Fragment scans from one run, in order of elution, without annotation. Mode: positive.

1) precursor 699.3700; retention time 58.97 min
strong (>30%): 323.3617 325.3884 681.6373 682.4333
medium (5-30%): 306.3481 307.3352 340.1058 341.0769 342.0818 568.8411 601.7078 680.3232
weak (<5%): 600.6866

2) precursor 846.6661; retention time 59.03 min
strong (>30%): 661.6935 705.6770 787.5692
medium (5-30%): 184.1113 283.1733 309.3152 490.5886 542.3088 564.3405 591.6722 663.6796 728.8265 759.5997 760.8307 786.6588 788.7343 803.7017 804.6050 828.7917 829.7526
weak (<5%): 599.6169 662.4584 672.7689 706.4736 761.7228 770.7614 784.7759

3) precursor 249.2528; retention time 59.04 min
strong (>30%): 118.1223 132.1378

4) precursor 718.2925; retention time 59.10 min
strong (>30%): 184.0750 378.3145 379.3127 577.6273 699.6772
medium (5-30%): 339.3371 340.4122 380.2771 392.3137 393.3637 610.3586 700.6925
weak (<5%): 341.3270 364.3428 576.6347 701.6772

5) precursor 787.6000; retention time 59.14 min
strong (>30%): 184.0775
medium (5-30%): 185.0473 727.7095 728.7761 744.6658 769.8740

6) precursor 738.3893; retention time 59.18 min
strong (>30%): 695.5959
medium (5-30%): 307.3182 309.2759 361.3842 378.3088 400.4406 482.5406 597.7469 663.5441 680.6948 720.7255 721.6659
weak (<5%): 614.6464 665.5630 702.6471 703.7781

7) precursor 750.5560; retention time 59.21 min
strong (>30%): 184.0728
medium (5-30%): 109.1017 120.9659 135.1152 146.9821 164.0077 177.2276 185.0764 186.0770 211.1727 359.2522 361.2704 385.2895 387.2890 549.2791 551.3312 606.2745 607.3900 607.5467 609.5638 639.4114 707.4929
weak (<5%): 105.0705 124.8435 155.9243 334.8748 478.8962

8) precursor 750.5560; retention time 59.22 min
strong (>30%): 183.9921 364.2987 387.4062 390.3028 607.6576 609.6561 626.6890 663.4994 707.6174 732.8252
medium (5-30%): 184.9910 359.3470 361.3757 392.2889 550.7301 606.6753 608.6020 625.7259 652.6500 665.6355 689.7108 690.7047 692.8201 715.5767 731.9701 733.7681
weak (<5%): 186.0581 610.4872

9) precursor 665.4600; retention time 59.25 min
strong (>30%): 609.4784
medium (5-30%): 552.4672 553.4175 608.5942 610.1610

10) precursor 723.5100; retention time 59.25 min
strong (>30%): 146.9811 184.0725
medium (5-30%): 95.0854 133.0849 185.0764 186.0769 467.3805 495.2604 496.2659 552.3297 611.4214
weak (<5%): 123.1161 135.1172

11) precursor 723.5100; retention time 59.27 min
strong (>30%): 184.1201 599.6971 663.4972 664.5691 705.5219 706.6331
medium (5-30%): 577.6254 598.7426 607.5601 608.5153 625.6250 665.6575 667.7012 679.7438
weak (<5%): 185.1289 533.4709 576.7918 611.6608 688.6500

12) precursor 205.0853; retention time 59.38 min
strong (>30%): 149.1689 164.1023 187.1920
medium (5-30%): 130.8391 143.1077 145.1495 147.0811 161.1538 188.1695 195.0410 195.9899

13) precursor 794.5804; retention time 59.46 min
strong (>30%): 184.0240 653.6431 735.6033 751.5928
medium (5-30%): 611.6877 652.4722 776.6863
weak (<5%): 734.9448 777.8254

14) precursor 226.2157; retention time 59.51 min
strong (>30%): 86.0768 166.1108 167.1454
medium (5-30%): 72.0505 141.1164 150.1644 208.1742 209.0703
weak (<5%): 122.1212 168.1082 169.1657 184.1062

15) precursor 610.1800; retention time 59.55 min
strong (>30%): 355.0687
medium (5-30%): 149.0444 221.0835 239.0941 281.0501 285.0085 299.0607 400.9833 415.0350 553.3332
weak (<5%): 418.9940 489.0539

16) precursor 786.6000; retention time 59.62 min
strong (>30%): 184.0312
medium (5-30%): 726.5902 727.5914
weak (<5%): 768.7881

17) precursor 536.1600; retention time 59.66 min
strong (>30%): 149.0443 281.0501 299.0606 415.0350
medium (5-30%): 167.0549 221.0835 223.0627 239.0940 341.0164 344.9753 359.0272 503.1055

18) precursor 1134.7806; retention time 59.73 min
strong (>30%): 972.7373
medium (5-30%): 427.4827 556.0759 598.5873 604.5294 627.6470 685.4473 784.7133 786.5908 800.5349 810.7698 829.2695 850.7285 866.8911 894.9310 938.9869 947.5540 973.7200 995.0238 1002.0231 1005.4551 1030.8296 1048.3522 1049.8405 1060.9580 1075.9572 1099.2372 1117.1118

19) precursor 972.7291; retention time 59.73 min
strong (>30%): 184.0726 264.2667 972.7155
medium (5-30%): 146.9810 159.1142 188.8162 193.8153 222.9400 239.7460 260.2921 260.7305 288.0919 293.0948 317.6602 360.1485 360.8234 443.6594 529.9801 535.9204 603.5803 627.5295 639.5934 751.5170 790.5269 869.3774

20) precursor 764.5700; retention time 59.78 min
strong (>30%): 184.0727
medium (5-30%): 124.9994 185.0763 186.0771

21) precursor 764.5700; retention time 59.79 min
strong (>30%): 184.0109 185.0130
medium (5-30%): 186.0348 365.3713 378.2733 579.6266 584.7472 623.6274 640.7303 663.6598 746.8567 747.6637
weak (<5%): 387.3918 639.7523 721.6464 746.1244

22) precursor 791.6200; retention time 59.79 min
strong (>30%): 184.0726 185.0762
medium (5-30%): 186.0769

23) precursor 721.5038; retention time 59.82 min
strong (>30%): 183.9940
medium (5-30%): 579.5544 580.6450 606.7108 661.5044 663.8109 665.6145 683.8721 703.1882 704.1379 704.9696
weak (<5%): 185.0593 552.0967

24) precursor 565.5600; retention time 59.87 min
strong (>30%): 281.3167 309.3581 327.3449
medium (5-30%): 267.3001 282.2671 298.3707 299.3374 310.3235 547.6380 548.6051

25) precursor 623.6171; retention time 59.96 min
strong (>30%): 565.6219
medium (5-30%): 567.4279 605.0002 605.7664 606.6505

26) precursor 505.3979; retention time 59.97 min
strong (>30%): 487.4669
medium (5-30%): 109.1304 123.0560 151.1259 281.1595 283.1880 379.2453 393.3428 417.2016 421.4807 445.3482 446.4293 447.4561 449.4685 470.2670 488.3295 496.9806
weak (<5%): 111.1013 137.0833 169.1938 193.2142 235.2331 325.1239 461.0626 477.4476

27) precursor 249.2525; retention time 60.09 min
strong (>30%): 118.1223 132.1379

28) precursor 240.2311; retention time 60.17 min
strong (>30%): 100.0985 181.1443
medium (5-30%): 141.1461 164.1924 180.1241 194.1946 222.1341 223.2571
weak (<5%): 123.0497 136.0988 182.0975

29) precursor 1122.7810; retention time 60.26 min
strong (>30%): 236.2831 504.5423 714.9486 738.5872 766.6321 802.7728 810.7311 824.7440 859.2422 866.8646 914.8516 935.0356 942.2946 968.8611 1031.1967 1052.3951 1063.9076 1079.7573 1087.1531 1091.1642 1105.1965
medium (5-30%): 310.2867 545.5624 679.6720 720.6425 800.8326 1020.9922 1023.0806

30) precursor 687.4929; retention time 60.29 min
strong (>30%): 361.3845 430.1553 431.1577 432.1634 631.6389 669.7269 670.7236
medium (5-30%): 269.2797 341.0779 343.1196 344.1255 357.1921 362.2967 383.3019 429.1664 433.2517 441.2995 524.6990 574.6003 575.6046 594.2869 627.0630 627.6873 629.6060 651.7295 652.6605 655.6536 668.8876

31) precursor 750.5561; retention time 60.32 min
strong (>30%): 184.0726 387.2866
medium (5-30%): 120.9656 133.1016 146.9811 185.0767 186.0772 361.2736 364.2583 551.3259 626.5811
weak (<5%): 95.0853 164.0066 288.7286 422.4006 468.1879 472.4118 569.4064 601.7243 655.2386

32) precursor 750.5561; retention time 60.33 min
strong (>30%): 364.3291 387.3793 390.3318 392.3902 626.7141 663.5316 707.6923 732.7444
medium (5-30%): 184.0751 185.1308 361.3720 365.3464 479.4997 607.7742 608.8506 609.6381 649.8054 652.7926 672.7722 674.7721 689.7949 690.7617 691.7252 692.6097 715.6880 731.8329 733.6741
weak (<5%): 624.0077

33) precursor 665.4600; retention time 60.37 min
strong (>30%): 352.3921 646.7198
medium (5-30%): 353.3951 356.3875 496.2679 497.2716 552.3303 553.3329 608.3917 609.3948 647.7241 665.4688
weak (<5%): 338.3762

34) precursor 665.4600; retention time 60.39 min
strong (>30%): 609.4454
medium (5-30%): 552.4126 553.4224 608.5071 647.7879
weak (<5%): 610.1043 646.8352

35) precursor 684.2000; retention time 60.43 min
strong (>30%): 221.0837 341.0167 355.0690 359.0273 429.0876
medium (5-30%): 149.0444 167.0549 223.0629 225.0422 239.0942 281.0503 285.0086 295.1022 299.0607 400.9836 418.9940 475.0020 489.0544

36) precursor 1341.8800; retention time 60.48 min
strong (>30%): 693.4063 709.7039 770.6349 811.7544 815.3906 964.0771 985.9935 1026.1561 1066.0156 1071.0837 1098.2344 1104.8920 1153.8717 1155.7683 1159.9465 1198.0938 1255.7659 1257.1807 1271.2928 1281.1643 1281.7836 1284.5789 1298.9236 1303.7600 1323.9187
medium (5-30%): 782.4094 1021.2455 1110.3173

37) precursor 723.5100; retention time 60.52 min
strong (>30%): 599.6820 625.6641 664.5475 704.9237 705.6766 706.5439
medium (5-30%): 184.0084 185.1203 450.4889 467.4814 551.6692 577.6876 579.3908 608.5721 611.5871 662.6095 663.5383 665.6357 667.6064 668.6855 678.6335 679.5597 687.3225 688.5879 691.6395
weak (<5%): 580.6270 598.5731 714.0437

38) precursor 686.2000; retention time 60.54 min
strong (>30%): 149.0443 221.0835 225.0422 341.0163 342.0168 343.0142 355.0685 356.0689 357.0661 359.0272 360.0274 361.0244 431.0853
medium (5-30%): 151.0409 167.0548 222.0839 223.0787 226.0422 227.0378 239.0938 281.0498 285.0083 287.0054 299.0605 301.0576 402.9812 429.0875 430.0876

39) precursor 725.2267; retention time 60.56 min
strong (>30%): 364.3240 601.6417 608.7813 627.5912 666.5948 681.6422 706.8450 707.6376
medium (5-30%): 351.3116 361.3401 362.3723 365.3530 451.4123 468.3755 563.5763 579.6841 600.6759 605.7194 607.7343 626.5748 664.6853 665.6213 667.5416 668.5778 669.6638 682.6566 689.6779 708.4845

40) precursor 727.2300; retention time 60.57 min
strong (>30%): 628.7065 683.5897 684.6102 708.7830 709.6897
medium (5-30%): 163.9855 364.3741 365.2864 414.3359 415.2918 585.6881 595.6693 596.6526 602.7182 603.6623 606.6873 607.6628 608.7794 609.8400 610.8828 629.7039 666.5746 667.6335 668.6558 669.7074 671.6093 681.7555 710.8601

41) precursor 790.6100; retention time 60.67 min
strong (>30%): 184.0185 605.6205
medium (5-30%): 184.9825
weak (<5%): 185.9903

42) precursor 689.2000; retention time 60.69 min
strong (>30%): 149.0443 151.0410 221.0831 223.0794 225.0424 227.0386 287.0054 343.0146 344.0144 357.0658 358.0665 360.0286 361.0244 362.0251 363.0222 364.0227
medium (5-30%): 150.0432 222.0837 226.0426 239.0936 241.0908 286.0084 301.0577 342.0164 345.0131 356.0685 359.0560 432.0860

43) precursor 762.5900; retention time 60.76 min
strong (>30%): 184.0004
medium (5-30%): 185.0582 577.5768

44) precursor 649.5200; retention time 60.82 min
strong (>30%): 363.3134 391.3624
medium (5-30%): 259.2511 390.3437
weak (<5%): 389.3059

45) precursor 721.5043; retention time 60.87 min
strong (>30%): 184.0361 365.3590
medium (5-30%): 185.0809 366.4059 580.7037 591.4859 606.5811 660.7668 661.7386 662.9088 702.8292 703.6709 704.6241
weak (<5%): 579.6653 592.5300 663.8738

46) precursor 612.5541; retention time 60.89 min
strong (>30%): 264.2678 324.3613 355.0689 356.0690 357.0663 412.4134 454.4605 552.5694 566.5850 594.6199
medium (5-30%): 149.0444 221.0836 239.0941 268.2990 285.0085 287.0060 296.3301 299.0610 352.3926 384.3824 426.4290 440.4452 468.4771 482.4923 496.5075 510.5235 524.5385 538.5544

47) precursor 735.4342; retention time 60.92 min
strong (>30%): 184.0869 379.4337 718.5405
medium (5-30%): 185.1263 322.0422 593.7483 716.7087 717.7310
weak (<5%): 594.7064

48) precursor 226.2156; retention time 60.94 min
strong (>30%): 86.0660 100.0738 150.0904 166.0921 167.1822
medium (5-30%): 123.1240 141.0579 208.1176 209.2389

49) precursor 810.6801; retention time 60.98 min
strong (>30%): 146.9813 184.0727 627.5900
medium (5-30%): 605.5477 626.5813 751.4749 751.5883

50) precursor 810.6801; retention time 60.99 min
strong (>30%): 751.6757
medium (5-30%): 627.6622 750.9924
weak (<5%): 184.0694 752.4814

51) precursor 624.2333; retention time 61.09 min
strong (>30%): 149.0444 221.0837 225.0422 239.0941 295.1022 299.0607
medium (5-30%): 167.0549 207.0314 281.0503 313.1126 355.0687 369.1205
weak (<5%): 147.0651

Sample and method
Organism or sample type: Homo sapiens
MS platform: LTQ Orbitrap Velos
Study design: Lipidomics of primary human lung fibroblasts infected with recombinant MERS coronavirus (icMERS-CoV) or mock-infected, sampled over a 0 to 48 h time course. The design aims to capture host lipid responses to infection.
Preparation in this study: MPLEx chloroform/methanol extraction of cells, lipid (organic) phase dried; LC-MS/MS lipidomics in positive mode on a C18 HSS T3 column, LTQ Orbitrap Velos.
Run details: method: lipidomics LC-MS/MS, HSST3 column, positive mode; treatment: icMERS-CoV infection; material: primary lung fibroblasts; time: 0 h
Dataset: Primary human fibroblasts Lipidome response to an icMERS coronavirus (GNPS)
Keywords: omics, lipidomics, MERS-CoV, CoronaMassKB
